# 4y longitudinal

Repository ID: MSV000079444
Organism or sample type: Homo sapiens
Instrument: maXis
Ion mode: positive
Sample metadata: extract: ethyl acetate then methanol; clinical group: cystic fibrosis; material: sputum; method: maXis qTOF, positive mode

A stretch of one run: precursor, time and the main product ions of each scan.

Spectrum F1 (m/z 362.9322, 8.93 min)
91.051 33
95.087 55
158.968 96
184.081 39
224.922 42
226.953 100
228.948 40
242.052 41
246.938 44
248.178 31
249.151 38
263.200 29
264.280 54
265.073 22
291.146 33
300.883 72
313.155 36
341.235 30
346.239 30
347.258 44
361.233 37
361.324 26

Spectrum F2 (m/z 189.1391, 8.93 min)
104.928 26
106.904 39
133.071 37
134.099 100
149.120 81
160.117 40
175.138 31
189.137 40

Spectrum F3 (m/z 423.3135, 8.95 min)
158.999 46
181.045 69
198.227 41
198.982 70
207.100 77
214.165 76
218.936 41
224.913 57
225.074 53
240.921 100
251.096 40
262.900 48
281.281 47
325.290 39
332.868 45
339.235 40
342.833 54
346.224 62
371.238 48
380.331 53
381.255 75
418.178 58

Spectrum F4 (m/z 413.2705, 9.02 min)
140.144 38
150.129 42
162.943 38
168.980 61
189.017 44
204.087 52
215.113 31
267.135 40
282.862 50
300.888 46
301.139 100
307.877 50
330.042 44
331.211 36
337.218 48
340.221 40
343.175 47
357.219 33
359.257 44
369.155 31
373.242 41
411.353 80

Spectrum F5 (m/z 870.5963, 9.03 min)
184.071 25
197.953 21
200.952 18
208.003 20
226.954 41
265.965 23
394.305 21
401.248 21
413.259 19
414.260 20
482.554 18
496.313 18
597.947 18
698.755 24
708.776 28
709.810 18
762.844 19
772.488 18
795.519 18
796.614 19
813.588 26
870.591 100

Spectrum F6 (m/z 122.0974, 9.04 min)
93.058 33
94.030 23
96.052 28
106.067 66
107.073 100
122.099 67

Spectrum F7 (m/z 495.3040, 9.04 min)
146.988 15
158.966 17
226.950 14
312.887 14
317.002 14
335.849 15
345.232 14
355.878 15
357.152 11
357.291 19
383.201 14
383.376 11
401.870 13
406.864 15
450.398 13
495.309 100

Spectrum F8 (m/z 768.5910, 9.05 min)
146.981 7
150.128 9
164.009 9
184.075 100
226.954 8
264.268 9
314.094 8
362.925 4
381.290 6
382.302 6
413.269 10
503.504 4
563.549 4
604.545 4
605.553 7
626.537 5
629.564 10
709.516 14
723.503 9
730.245 7
766.587 7
768.595 19

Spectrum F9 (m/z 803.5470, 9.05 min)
124.990 10
184.076 100
185.078 15
191.111 8
242.926 10
301.140 16
376.896 8
389.308 8
389.381 9
412.253 8
413.269 49
414.269 41
415.265 16
438.304 9
670.800 11
757.511 11
794.610 9
800.578 11
800.631 9
801.589 9
801.627 10
801.669 9

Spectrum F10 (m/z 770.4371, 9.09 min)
150.129 100
151.132 21
164.011 5
184.074 63
185.077 5
362.929 4
768.596 7

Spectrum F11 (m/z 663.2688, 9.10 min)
115.071 37
226.953 54
272.121 34
335.172 59
335.218 35
509.187 36
527.204 29
543.342 32
547.208 34
550.790 29
565.252 95
592.456 31
613.365 33
619.844 32
621.311 87
622.317 100
623.319 34
628.366 39
643.302 89
644.290 48
660.273 53
661.276 53

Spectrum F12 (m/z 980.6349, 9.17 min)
104.106 11
123.942 10
226.953 21
234.044 13
360.322 10
430.899 11
443.238 11
566.860 11
643.297 100
643.507 10
644.310 27
645.290 11
645.322 13
661.315 13
690.740 10
699.787 13
774.776 10
778.785 16
848.648 11
856.167 14
864.608 13
886.752 11
